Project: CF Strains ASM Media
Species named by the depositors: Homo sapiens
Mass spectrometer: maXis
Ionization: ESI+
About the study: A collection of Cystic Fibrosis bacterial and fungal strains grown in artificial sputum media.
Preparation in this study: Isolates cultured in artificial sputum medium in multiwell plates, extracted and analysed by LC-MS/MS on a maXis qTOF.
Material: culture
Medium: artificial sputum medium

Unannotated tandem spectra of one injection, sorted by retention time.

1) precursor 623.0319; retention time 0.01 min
peaks <- data.frame(mz = c(248.977, 274.938, 287.935, 291.931, 297.926, 331.954, 350.952, 351.956, 354.942, 393.976, 397.798, 413.965, 414.973, 415.975, 455.983, 475.996, 477.990, 496.004, 540.004, 541.008, 558.029, 623.033),
  ab = c(28, 15, 15, 12, 19, 12, 14, 16, 17, 33, 17, 14, 19, 13, 22, 28, 25, 15, 66, 16, 21, 100))

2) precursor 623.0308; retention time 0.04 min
peaks <- data.frame(mz = c(319.059, 333.958, 336.941, 351.977, 352.954, 353.958, 354.946, 393.964, 413.973, 415.975, 455.985, 476.001, 477.990, 478.048, 539.874, 540.003, 541.008, 623.035),
  ab = c(14, 13, 14, 11, 12, 18, 15, 11, 10, 40, 16, 22, 40, 21, 15, 100, 22, 86))

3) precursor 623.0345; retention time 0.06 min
peaks <- data.frame(mz = c(274.928, 290.923, 331.960, 352.941, 354.941, 371.964, 372.953, 402.011, 413.978, 415.967, 416.002, 455.991, 456.988, 475.991, 477.987, 540.009, 541.005, 558.009, 620.608, 621.332, 623.031),
  ab = c(22, 26, 15, 18, 18, 21, 17, 25, 38, 20, 26, 31, 24, 35, 29, 100, 23, 32, 28, 25, 80))

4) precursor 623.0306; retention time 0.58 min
peaks <- data.frame(mz = c(110.077, 123.001, 201.962, 312.932, 331.946, 351.956, 393.970, 413.916, 414.956, 416.965, 418.372, 455.993, 457.984, 477.993, 540.006, 558.019, 559.045, 623.032),
  ab = c(18, 14, 15, 14, 12, 14, 19, 14, 10, 11, 15, 11, 16, 31, 70, 43, 13, 100))

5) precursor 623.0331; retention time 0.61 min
peaks <- data.frame(mz = c(245.938, 247.930, 269.938, 289.002, 311.945, 331.018, 331.952, 351.112, 353.969, 403.699, 413.981, 415.955, 455.977, 457.980, 477.987, 483.007, 495.988, 540.009, 540.999, 558.012, 602.028, 623.033),
  ab = c(14, 14, 18, 11, 14, 14, 26, 15, 12, 16, 13, 11, 18, 17, 19, 13, 10, 61, 14, 21, 11, 100))

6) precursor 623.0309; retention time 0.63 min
peaks <- data.frame(mz = c(112.898, 192.077, 228.980, 245.940, 269.932, 287.943, 291.929, 292.928, 331.950, 349.006, 349.964, 351.958, 393.973, 415.963, 455.991, 475.986, 476.056, 476.989, 477.990, 478.981, 494.006, 540.008, 541.009, 558.016, 559.037, 564.163, 623.032),
  ab = c(20, 18, 20, 20, 20, 14, 14, 21, 25, 22, 21, 19, 28, 21, 31, 23, 16, 15, 40, 28, 18, 96, 18, 43, 24, 19, 100))

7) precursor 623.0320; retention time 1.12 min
peaks <- data.frame(mz = c(125.993, 128.041, 168.003, 204.978, 237.023, 247.914, 248.984, 250.979, 256.979, 287.958, 291.945, 311.001, 326.901, 329.216, 331.956, 333.944, 342.104, 353.950, 355.944, 371.008, 393.969, 413.969, 415.980, 437.018, 455.974, 457.979, 475.998, 477.983, 517.674, 540.004, 541.014, 558.020, 578.991, 601.985, 619.643, 623.027),
  ab = c(11, 12, 20, 10, 15, 14, 15, 13, 13, 11, 12, 12, 14, 11, 28, 12, 11, 11, 13, 12, 18, 20, 21, 11, 17, 13, 29, 24, 12, 60, 11, 21, 16, 12, 14, 100))

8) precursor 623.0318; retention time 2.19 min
peaks <- data.frame(mz = c(168.008, 185.008, 188.024, 190.974, 194.964, 197.040, 204.973, 255.106, 266.180, 268.957, 269.995, 291.941, 331.954, 351.958, 375.128, 393.968, 395.968, 403.408, 413.979, 415.430, 415.969, 441.510, 455.989, 457.006, 457.974, 475.993, 477.996, 478.870, 510.854, 540.007, 541.001, 556.536, 558.014, 559.006, 560.017, 623.032),
  ab = c(15, 15, 14, 16, 18, 16, 18, 15, 20, 16, 14, 21, 18, 17, 14, 30, 17, 15, 13, 13, 32, 13, 24, 14, 18, 41, 34, 19, 15, 100, 15, 17, 31, 14, 16, 85))

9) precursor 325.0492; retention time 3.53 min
peaks <- data.frame(mz = c(45.054, 94.997, 112.995, 120.056, 122.004, 129.104, 148.019, 153.998, 158.072, 166.048, 167.077, 176.017, 176.059, 177.016, 178.042, 181.114, 184.119, 202.100, 204.010, 205.017, 208.049, 209.051, 218.070, 222.039, 222.096, 224.070, 224.121, 234.116, 236.042, 247.070, 263.111, 268.025, 270.135, 274.083, 297.085, 301.056),
  ab = c(12, 13, 16, 15, 11, 10, 44, 11, 13, 12, 12, 100, 12, 30, 19, 13, 12, 12, 62, 10, 17, 13, 11, 14, 12, 15, 13, 13, 12, 12, 12, 15, 12, 13, 15, 15))

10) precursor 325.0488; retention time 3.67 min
peaks <- data.frame(mz = c(86.975, 89.056, 105.037, 110.000, 116.056, 120.082, 121.007, 123.082, 138.094, 141.069, 143.047, 148.022, 148.055, 149.014, 166.007, 175.014, 176.018, 177.021, 177.995, 178.036, 179.052, 180.080, 194.066, 204.011, 205.022, 214.033, 232.067, 239.112, 247.102, 251.089, 255.077, 263.034, 267.060, 277.112, 284.068, 317.021),
  ab = c(7, 7, 8, 7, 8, 7, 7, 6, 7, 6, 6, 22, 6, 6, 7, 8, 100, 8, 7, 11, 7, 7, 7, 59, 12, 6, 6, 7, 7, 6, 9, 8, 7, 8, 8, 7))

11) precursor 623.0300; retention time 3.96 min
peaks <- data.frame(mz = c(126.058, 127.089, 184.970, 197.130, 199.181, 229.155, 232.950, 242.159, 279.052, 289.941, 292.118, 328.196, 331.952, 332.931, 340.163, 360.191, 374.227, 399.234, 401.832, 413.976, 414.766, 415.980, 416.959, 453.033, 455.989, 465.724, 477.992, 478.994, 506.027, 539.916, 540.004, 541.010, 558.024, 581.309, 610.273, 623.035),
  ab = c(24, 21, 21, 25, 26, 25, 26, 28, 29, 25, 27, 31, 22, 23, 28, 31, 29, 27, 25, 49, 26, 24, 28, 24, 37, 29, 41, 22, 22, 27, 100, 36, 41, 22, 23, 62))

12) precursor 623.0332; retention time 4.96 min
peaks <- data.frame(mz = c(117.028, 118.995, 123.997, 125.995, 135.087, 142.126, 188.019, 224.934, 267.924, 280.837, 289.941, 329.963, 349.954, 351.961, 371.969, 393.970, 398.996, 411.408, 413.103, 415.964, 455.986, 460.454, 475.996, 477.997, 490.092, 492.127, 538.056, 540.006, 540.054, 541.008, 558.016, 565.137, 619.876, 620.767, 621.064, 623.033),
  ab = c(11, 13, 16, 12, 14, 13, 11, 15, 14, 11, 11, 11, 11, 11, 12, 17, 14, 11, 11, 19, 15, 13, 37, 27, 12, 14, 13, 52, 15, 11, 30, 16, 11, 12, 12, 100))

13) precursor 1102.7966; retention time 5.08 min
peaks <- data.frame(mz = c(209.000, 273.172, 294.143, 315.134, 356.954, 376.916, 401.155, 419.149, 422.113, 454.349, 454.680, 456.938, 475.236, 482.940, 496.197, 501.498, 538.914, 540.912, 541.915, 542.911, 543.921, 558.818, 560.901, 560.965, 561.898, 562.381, 562.895, 563.144, 563.239, 563.906, 564.896, 565.893, 640.832, 707.353, 762.355, 934.607),
  ab = c(7, 7, 7, 5, 7, 6, 6, 6, 6, 7, 6, 5, 6, 6, 6, 6, 6, 15, 14, 36, 10, 6, 64, 7, 14, 6, 100, 8, 5, 29, 33, 14, 7, 6, 7, 6))

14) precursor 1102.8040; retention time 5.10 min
peaks <- data.frame(mz = c(225.021, 227.083, 229.149, 343.201, 441.151, 480.945, 482.945, 483.933, 500.964, 511.250, 520.854, 538.066, 538.928, 539.928, 540.914, 540.987, 541.918, 542.913, 543.918, 544.911, 560.544, 560.746, 560.897, 560.959, 561.901, 562.898, 563.899, 563.964, 564.054, 564.899, 565.899, 566.930, 580.905, 584.764, 585.885, 782.415),
  ab = c(5, 5, 4, 4, 5, 6, 14, 5, 5, 5, 5, 4, 12, 4, 49, 5, 13, 53, 18, 5, 5, 5, 53, 6, 15, 100, 26, 9, 6, 48, 35, 4, 13, 4, 4, 5))

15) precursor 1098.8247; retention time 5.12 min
peaks <- data.frame(mz = c(113.052, 231.169, 421.243, 425.116, 425.145, 459.171, 467.227, 509.206, 538.920, 540.914, 541.910, 542.047, 542.112, 542.913, 544.290, 544.925, 560.898, 561.880, 562.893, 563.893, 564.899, 565.898, 584.865, 586.867, 603.910, 604.135, 645.692, 704.815, 706.375, 714.773, 720.284, 748.173, 807.940, 876.436, 892.278, 1004.790),
  ab = c(17, 9, 14, 13, 12, 14, 10, 9, 20, 93, 14, 10, 12, 28, 13, 11, 100, 13, 66, 43, 28, 9, 9, 9, 9, 10, 9, 9, 14, 10, 11, 9, 11, 10, 9, 11))

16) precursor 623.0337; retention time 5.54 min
peaks <- data.frame(mz = c(125.996, 144.005, 203.993, 248.990, 250.910, 250.973, 265.956, 283.044, 288.927, 289.914, 300.298, 307.959, 310.998, 324.104, 331.961, 351.952, 361.191, 370.132, 373.973, 383.248, 392.885, 415.971, 416.955, 429.991, 455.986, 475.999, 477.985, 498.361, 518.964, 540.003, 541.012, 566.262, 588.414, 602.004, 621.419, 623.034),
  ab = c(25, 27, 26, 26, 33, 31, 27, 24, 24, 36, 26, 25, 28, 26, 25, 34, 25, 25, 28, 25, 24, 25, 24, 37, 32, 32, 46, 29, 25, 67, 24, 26, 28, 26, 34, 100))

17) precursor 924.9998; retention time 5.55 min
peaks <- data.frame(mz = c(190.047, 193.051, 233.180, 260.169, 272.125, 296.870, 298.884, 308.092, 346.430, 423.188, 426.211, 510.764, 567.209, 574.923, 584.894, 594.990, 609.085, 616.975, 625.029, 631.801, 642.912, 655.819, 673.602, 687.025, 697.758, 715.146, 730.323, 734.977, 766.962, 781.992, 806.348, 834.084, 890.914, 921.286, 922.006, 923.004),
  ab = c(6, 12, 5, 6, 8, 10, 7, 10, 8, 8, 9, 7, 8, 9, 6, 6, 8, 9, 9, 6, 7, 6, 9, 6, 7, 6, 7, 7, 12, 7, 7, 6, 6, 7, 100, 34))

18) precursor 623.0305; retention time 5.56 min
peaks <- data.frame(mz = c(110.092, 127.991, 160.073, 166.161, 183.823, 186.966, 213.115, 226.030, 247.928, 248.971, 267.944, 287.938, 289.943, 290.924, 329.220, 329.956, 331.950, 351.970, 373.962, 382.743, 389.885, 393.968, 413.997, 415.977, 431.998, 435.972, 456.042, 457.984, 462.136, 477.992, 479.000, 540.009, 558.026, 597.713, 621.420, 623.035),
  ab = c(19, 27, 19, 19, 21, 31, 23, 23, 23, 22, 28, 23, 23, 19, 19, 22, 22, 20, 19, 20, 19, 50, 19, 32, 19, 21, 23, 19, 23, 42, 22, 54, 33, 21, 100, 61))

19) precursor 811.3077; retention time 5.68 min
peaks <- data.frame(mz = c(185.086, 211.883, 251.193, 263.166, 349.916, 366.050, 380.882, 409.163, 410.176, 425.135, 425.653, 426.139, 426.204, 427.135, 427.199, 428.137, 482.176, 541.806, 582.257, 659.284, 689.298, 776.913),
  ab = c(3, 2, 2, 2, 3, 3, 3, 9, 5, 100, 2, 36, 2, 15, 2, 3, 2, 2, 2, 2, 2, 2))

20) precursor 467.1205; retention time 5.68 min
peaks <- data.frame(mz = c(107.086, 121.066, 124.991, 145.104, 155.008, 161.015, 203.054, 205.058, 233.046, 245.081, 255.067, 255.995, 266.180, 267.238, 267.960, 280.847, 284.866, 302.942, 325.034, 408.024, 409.160, 409.414, 410.065, 410.159, 411.166, 428.047, 434.151, 465.153),
  ab = c(9, 10, 10, 9, 9, 5, 8, 8, 12, 7, 11, 12, 7, 9, 5, 12, 11, 9, 6, 8, 100, 5, 6, 18, 9, 9, 10, 10))

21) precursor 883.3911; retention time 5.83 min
peaks <- data.frame(mz = c(75.949, 134.064, 193.092, 230.127, 245.097, 272.073, 272.168, 283.014, 362.927, 372.272, 386.192, 390.234, 398.976, 399.238, 409.161, 429.323, 439.120, 452.275, 453.033, 453.188, 453.259, 454.188, 494.936, 499.333, 531.245, 576.230, 603.520, 606.537, 668.771, 685.078, 686.926, 731.682, 770.743, 786.501, 821.041, 851.175),
  ab = c(16, 9, 12, 10, 10, 10, 10, 11, 11, 10, 11, 9, 9, 9, 9, 14, 12, 10, 13, 100, 12, 25, 9, 10, 10, 18, 13, 10, 11, 11, 13, 12, 12, 10, 10, 12))

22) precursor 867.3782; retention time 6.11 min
peaks <- data.frame(mz = c(194.995, 233.903, 285.907, 312.111, 401.112, 415.205, 421.518, 426.832, 437.191, 437.293, 438.193, 439.207, 450.506, 453.169, 454.171, 455.163, 455.254, 456.433, 456.857, 456.933, 461.197, 471.232, 578.585, 637.375, 640.133, 755.943, 791.382),
  ab = c(2, 2, 2, 2, 2, 3, 3, 2, 8, 2, 5, 4, 3, 100, 25, 13, 2, 2, 3, 3, 3, 2, 3, 2, 2, 3, 2))

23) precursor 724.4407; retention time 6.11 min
peaks <- data.frame(mz = c(119.087, 129.132, 135.076, 138.108, 145.049, 231.079, 281.145, 301.112, 309.161, 309.192, 314.172, 330.805, 330.932, 343.197, 356.245, 380.980, 394.467, 401.028, 410.140, 437.198, 437.331, 438.195, 439.295, 453.770, 478.583, 479.157, 481.322, 496.158, 511.336, 580.011, 595.078, 597.019, 628.523, 630.114, 663.641, 666.471),
  ab = c(11, 11, 10, 10, 8, 8, 6, 11, 9, 9, 6, 6, 6, 9, 7, 7, 7, 8, 7, 100, 6, 43, 6, 6, 6, 6, 5, 6, 6, 7, 7, 7, 5, 6, 5, 8))

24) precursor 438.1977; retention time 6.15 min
peaks <- data.frame(mz = c(85.034, 113.970, 143.962, 146.100, 147.115, 173.005, 181.210, 187.063, 193.087, 195.100, 248.956, 265.017, 266.966, 284.031, 303.127, 303.206, 304.124, 305.004, 305.126, 306.976, 309.192, 321.974, 328.719, 339.001, 340.092, 356.800, 363.162, 385.435, 399.119, 400.029, 407.186, 413.176, 432.852, 434.255, 434.699, 438.196),
  ab = c(7, 4, 3, 4, 3, 4, 3, 4, 3, 3, 5, 5, 3, 4, 15, 3, 4, 8, 4, 3, 4, 3, 3, 3, 4, 3, 4, 3, 4, 4, 3, 4, 3, 4, 3, 100))

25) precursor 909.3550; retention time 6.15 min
peaks <- data.frame(mz = c(110.069, 126.064, 152.058, 291.195, 372.077, 380.146, 398.175, 419.662, 437.192, 437.278, 438.194, 438.241, 438.333, 439.206, 471.154, 473.171, 479.257, 491.130, 492.147, 493.146, 494.242, 495.155, 495.237, 495.379, 496.147, 497.141, 498.150, 499.184, 508.144, 512.257, 539.533, 571.088, 673.055, 791.969, 907.365, 907.539),
  ab = c(5, 5, 8, 6, 5, 6, 6, 6, 100, 6, 27, 5, 6, 11, 6, 6, 6, 6, 6, 8, 6, 11, 6, 5, 10, 6, 8, 7, 6, 6, 5, 6, 6, 5, 5, 5))

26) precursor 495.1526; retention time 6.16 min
peaks <- data.frame(mz = c(80.057, 137.133, 142.124, 178.085, 242.280, 259.061, 263.034, 277.795, 303.136, 306.287, 325.092, 352.163, 382.381, 405.151, 422.195, 423.057, 437.195, 438.141, 438.194, 438.337, 439.196, 440.959, 453.117, 471.068, 478.835),
  ab = c(10, 12, 10, 10, 11, 8, 7, 7, 6, 7, 10, 6, 6, 12, 11, 12, 100, 6, 50, 5, 20, 5, 6, 5, 8))

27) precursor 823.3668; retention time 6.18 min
peaks <- data.frame(mz = c(119.084, 120.087, 131.004, 168.137, 172.992, 254.827, 255.011, 282.215, 304.134, 340.298, 343.149, 386.896, 387.882, 391.276, 409.169, 411.288, 416.229, 426.675, 437.119, 437.193, 437.251, 437.268, 437.959, 438.200, 439.195, 441.088, 590.518, 590.929, 628.693, 639.078, 657.883, 715.412, 764.597, 785.087, 795.419, 805.080),
  ab = c(8, 6, 11, 7, 7, 6, 7, 10, 10, 8, 8, 6, 6, 6, 7, 9, 9, 8, 6, 100, 8, 7, 12, 52, 10, 7, 6, 7, 8, 6, 8, 7, 6, 7, 6, 6))

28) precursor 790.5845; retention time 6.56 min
peaks <- data.frame(mz = c(117.088, 120.084, 123.118, 131.000, 158.908, 158.966, 164.933, 175.137, 184.073, 185.075, 204.095, 208.007, 233.171, 247.149, 333.243, 372.169, 373.236, 377.071, 378.117, 386.239, 399.235, 406.412, 433.220, 510.854, 529.011, 540.134, 578.805, 587.575, 606.571, 684.974, 698.074, 726.551, 736.217, 767.001, 787.609, 788.398),
  ab = c(15, 14, 15, 16, 13, 13, 17, 9, 100, 12, 9, 11, 11, 9, 9, 9, 11, 13, 10, 11, 12, 9, 10, 10, 9, 9, 13, 9, 13, 9, 9, 9, 10, 10, 9, 10))

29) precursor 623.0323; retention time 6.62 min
peaks <- data.frame(mz = c(191.931, 195.064, 246.918, 247.909, 250.916, 267.938, 291.945, 292.924, 310.942, 311.940, 316.137, 322.274, 323.270, 336.954, 393.974, 401.215, 411.986, 413.972, 414.956, 415.966, 453.159, 455.988, 477.993, 494.012, 494.238, 504.423, 511.357, 540.007, 540.997, 558.019, 563.210, 563.682, 564.159, 621.079, 621.441, 623.034),
  ab = c(41, 33, 34, 40, 38, 37, 33, 38, 37, 38, 32, 72, 33, 38, 40, 34, 33, 33, 35, 42, 34, 47, 62, 40, 38, 34, 35, 100, 83, 66, 40, 40, 32, 36, 38, 90))

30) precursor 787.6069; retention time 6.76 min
peaks <- data.frame(mz = c(99.046, 102.062, 104.114, 117.095, 120.082, 125.004, 129.100, 164.936, 168.042, 184.075, 185.078, 188.991, 212.962, 367.132, 403.009, 416.233, 454.172, 455.329, 498.246, 524.582, 530.476, 533.805, 567.243, 575.286, 590.973, 603.028, 605.564, 660.900, 666.204, 669.286, 693.042, 721.044, 725.540, 748.980, 784.608, 785.560),
  ab = c(13, 10, 20, 12, 9, 15, 10, 14, 9, 100, 12, 10, 9, 12, 13, 8, 15, 9, 8, 11, 9, 8, 10, 10, 9, 9, 22, 10, 8, 9, 9, 9, 12, 12, 11, 8))

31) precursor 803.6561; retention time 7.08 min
peaks <- data.frame(mz = c(101.136, 179.073, 184.074, 185.080, 208.121, 256.970, 308.298, 319.987, 379.351, 421.064, 421.231, 424.673, 430.762, 437.758, 448.672, 459.733, 526.354, 562.197, 586.761, 616.876, 617.078, 617.577, 623.508, 626.546, 634.257, 641.174, 650.043, 659.616, 660.602, 698.378, 703.683, 707.368, 759.038, 760.216, 763.146, 764.107),
  ab = c(13, 15, 100, 15, 13, 13, 14, 11, 8, 9, 8, 9, 15, 9, 14, 13, 9, 9, 13, 11, 9, 10, 16, 15, 11, 7, 12, 9, 8, 10, 10, 8, 14, 12, 8, 10))

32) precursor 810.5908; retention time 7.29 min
peaks <- data.frame(mz = c(133.085, 145.013, 161.189, 177.112, 184.075, 185.080, 186.080, 256.960, 262.216, 264.264, 289.035, 292.241, 309.321, 317.248, 525.369, 546.797, 551.511, 552.506, 560.426, 576.497, 599.508, 603.549, 624.930, 625.516, 628.513, 644.021, 646.121, 673.607, 725.562, 750.644, 751.578, 755.576, 773.510, 796.007, 807.574, 808.559),
  ab = c(7, 12, 12, 12, 100, 8, 8, 8, 10, 7, 10, 8, 9, 7, 12, 11, 8, 8, 10, 12, 8, 10, 8, 8, 10, 9, 7, 9, 10, 7, 9, 8, 7, 8, 8, 18))

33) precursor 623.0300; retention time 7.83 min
peaks <- data.frame(mz = c(129.052, 140.072, 155.107, 163.158, 167.946, 184.079, 186.069, 217.126, 244.180, 264.267, 265.272, 290.009, 321.245, 323.241, 326.132, 347.900, 351.260, 352.942, 353.957, 357.306, 366.241, 373.962, 389.249, 439.409, 449.059, 456.997, 475.992, 526.814, 540.004, 558.013, 561.989, 577.308, 619.446, 620.432, 621.441, 623.032),
  ab = c(17, 20, 18, 25, 24, 28, 17, 18, 20, 18, 19, 20, 20, 18, 20, 19, 18, 19, 19, 17, 21, 21, 21, 28, 17, 24, 17, 22, 100, 45, 21, 18, 33, 45, 20, 41))

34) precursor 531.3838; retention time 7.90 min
peaks <- data.frame(mz = c(97.064, 99.115, 116.062, 135.002, 139.098, 149.031, 187.017, 211.059, 240.164, 242.282, 254.170, 287.010, 296.695, 311.254, 321.226, 339.264, 345.236, 362.322, 369.363, 395.253, 404.326, 440.357, 460.317, 485.307, 486.459, 512.365, 531.386),
  ab = c(12, 11, 12, 12, 5, 10, 10, 16, 7, 11, 8, 8, 14, 12, 12, 7, 10, 8, 10, 10, 15, 8, 13, 11, 12, 12, 100))

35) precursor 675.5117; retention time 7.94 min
peaks <- data.frame(mz = c(71.884, 181.170, 184.078, 200.040, 204.084, 205.118, 218.024, 264.270, 265.195, 272.093, 273.077, 280.844, 281.174, 309.098, 321.240, 321.319, 321.740, 322.196, 322.240, 322.293, 324.090, 324.220, 324.985, 350.181, 375.294, 377.266, 377.325, 379.275, 397.156, 577.525, 579.532, 607.379, 609.346, 614.356, 636.637, 675.507),
  ab = c(8, 8, 15, 8, 16, 9, 9, 9, 10, 9, 10, 8, 8, 9, 100, 9, 7, 9, 26, 10, 7, 7, 7, 8, 8, 48, 7, 11, 9, 22, 8, 7, 10, 7, 8, 7))

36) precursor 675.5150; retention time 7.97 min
peaks <- data.frame(mz = c(87.042, 99.087, 138.061, 184.076, 185.078, 192.028, 265.251, 289.962, 313.084, 319.226, 321.241, 321.291, 322.242, 322.960, 323.246, 325.257, 328.777, 351.261, 375.317, 377.267, 378.267, 379.255, 380.235, 386.740, 401.299, 422.269, 465.223, 517.847, 520.329, 537.518, 577.561, 578.533, 583.189, 620.288, 632.417, 673.463),
  ab = c(16, 12, 9, 27, 8, 9, 10, 12, 7, 10, 100, 8, 31, 8, 9, 9, 8, 7, 7, 27, 7, 12, 7, 9, 7, 11, 7, 7, 9, 9, 14, 9, 10, 7, 10, 10))

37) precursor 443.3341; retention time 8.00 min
peaks <- data.frame(mz = c(102.092, 110.058, 111.083, 114.088, 140.070, 142.936, 142.998, 177.955, 181.955, 183.958, 198.097, 209.135, 229.236, 238.256, 256.005, 273.143, 279.142, 283.232, 306.013, 333.047, 343.230, 354.817, 359.072, 381.259, 384.324, 389.414, 421.383, 425.326, 428.282, 429.781, 443.334),
  ab = c(9, 9, 8, 8, 9, 9, 11, 7, 7, 8, 9, 7, 4, 6, 5, 7, 8, 4, 8, 4, 10, 7, 8, 7, 9, 8, 5, 4, 6, 10, 100))

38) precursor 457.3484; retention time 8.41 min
peaks <- data.frame(mz = c(120.086, 129.138, 144.083, 153.131, 154.010, 168.099, 169.092, 177.168, 182.094, 189.108, 210.125, 236.889, 257.148, 262.199, 268.321, 275.130, 277.215, 281.004, 290.256, 313.210, 314.199, 379.308, 382.346, 387.243, 412.279, 438.339, 439.348, 455.269, 455.298, 457.348),
  ab = c(11, 9, 6, 10, 10, 9, 7, 7, 7, 8, 7, 7, 4, 6, 6, 9, 12, 8, 10, 9, 11, 8, 7, 6, 9, 12, 8, 7, 6, 100))

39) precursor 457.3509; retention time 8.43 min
peaks <- data.frame(mz = c(95.086, 111.120, 111.886, 116.105, 118.922, 125.009, 137.138, 144.084, 181.095, 181.151, 210.099, 227.089, 247.133, 255.112, 261.132, 270.318, 275.141, 295.201, 313.207, 330.111, 366.306, 378.314, 382.354, 394.333, 404.039, 438.345, 455.330, 457.352),
  ab = c(14, 12, 16, 12, 9, 17, 7, 11, 9, 12, 13, 17, 11, 9, 8, 9, 10, 8, 10, 13, 10, 12, 10, 9, 13, 12, 11, 100))

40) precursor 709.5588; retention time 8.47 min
peaks <- data.frame(mz = c(97.085, 103.042, 134.025, 149.135, 164.005, 184.072, 186.089, 236.158, 238.013, 269.254, 276.130, 298.280, 305.342, 319.223, 332.289, 337.856, 338.163, 350.278, 350.967, 352.217, 353.267, 353.717, 354.270, 355.276, 355.971, 376.330, 379.282, 379.335, 379.882, 380.285, 381.295, 447.276, 595.509, 705.583, 707.448, 707.586),
  ab = c(3, 3, 3, 3, 3, 3, 3, 3, 3, 4, 3, 3, 4, 3, 3, 3, 3, 3, 3, 4, 100, 4, 23, 8, 3, 3, 98, 5, 3, 21, 7, 3, 3, 3, 3, 3))
